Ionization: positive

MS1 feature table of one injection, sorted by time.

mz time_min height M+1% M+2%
624.640 15.58 7.2e1 - -
671.562 15.58 7.1e1 - -
654.593 15.58 6.2e1 - -
565.457 15.58 6.0e1 - -
657.562 15.58 5.8e1 - -
676.675 15.58 4.4e1 - -
291.253 15.58 4.1e1 - -
690.699 15.58 3.3e1 - -
495.459 15.58 1.4e2 - -
467.425 15.58 1.3e2 - -
533.479 15.58 1.3e2 - -
587.511 15.58 1.1e2 - -
539.532 15.58 1.1e2 - -
443.336 15.58 9.7e1 - -
746.568 15.58 8.4e1 - -
511.503 15.58 8.1e1 - -
554.462 15.58 7.8e1 - -
664.646 15.58 6.8e1 - -
701.579 15.58 6.5e1 - -
497.372 15.58 4.4e1 - -
485.488 15.58 4.0e1 - -
392.300 15.58 3.2e1 - -
381.331 15.58 3.1e1 - -
532.475 15.59 1.4e2 - -
466.422 15.59 1.3e2 - -
556.465 15.59 1.2e2 - -
620.598 15.59 1.1e2 - -
583.488 15.59 7.8e1 - -
595.611 15.59 4.1e1 - -
102.092 15.59 3.9e1 - -
432.345 15.59 3.9e1 - -
322.296 15.59 3.1e1 - -
576.533 15.60 1.5e2 - -
642.557 15.60 9.2e1 - -
597.508 15.60 9.1e1 - -
634.625 15.60 8.6e1 - -
554.445 15.60 7.4e1 - -
649.627 15.60 6.8e1 - -
500.410 15.60 6.2e1 - -
714.587 15.60 5.3e1 - -
609.606 15.60 4.8e1 - -
570.467 15.61 1.6e2 - -
531.457 15.61 1.5e2 - -
493.440 15.61 1.3e2 - -
584.501 15.61 1.3e2 - -
557.472 15.61 1.1e2 - -
539.524 15.61 1.0e2 - -
424.369 15.61 1.0e2 - -
746.575 15.61 6.8e1 - -
282.278 15.61 4.8e1 - -
394.337 15.61 4.6e1 - -
674.498 15.61 4.4e1 - -
395.339 15.61 4.3e1 - -
354.295 15.61 4.2e1 - -
666.688 15.61 3.6e1 - -
485.498 15.61 2.9e1 - -
594.582 15.62 1.1e2 - -
363.279 15.62 6.3e1 - -
726.620 15.62 5.4e1 - -
393.324 15.62 4.1e1 - -
472.481 15.62 3.5e1 - -
566.551 15.63 1.6e2 - -
469.437 15.63 1.2e2 - -
541.454 15.63 1.0e2 - -
632.605 15.63 9.9e1 - -
575.528 15.63 9.8e1 - -
478.423 15.63 9.8e1 - -
470.462 15.63 8.7e1 - -
457.356 15.63 7.4e1 - -
687.570 15.63 6.0e1 - -
339.270 15.63 4.8e1 - -
513.516 15.63 4.2e1 - -
797.614 15.63 3.0e1 - -
535.491 15.64 1.5e2 - -
574.532 15.64 1.4e2 - -
547.485 15.64 1.4e2 - -
437.374 15.64 9.5e1 - -
366.322 15.64 6.7e1 - -
669.570 15.64 6.4e1 - -
429.314 15.64 4.9e1 - -
528.546 15.64 4.8e1 - -
678.261 15.64 4.2e1 - -
904.730 15.64 2.9e1 - -
590.548 15.64 1.5e2 - -
551.513 15.64 1.4e2 - -
421.350 15.64 1.2e2 - -
527.433 15.64 1.1e2 - -
512.410 15.64 1.1e2 - -
452.397 15.64 1.1e2 - -
488.402 15.64 9.0e1 - -
448.378 15.64 6.3e1 - -
365.287 15.64 5.4e1 - -
460.371 15.64 5.1e1 - -
149.956 15.64 4.3e1 - -
165.990 15.64 4.2e1 - -
791.599 15.64 3.0e1 - -
590.556 15.65 1.4e2 - -
601.514 15.65 1.3e2 - -
554.554 15.65 1.3e2 - -
243.887 15.65 1.2e2 - -
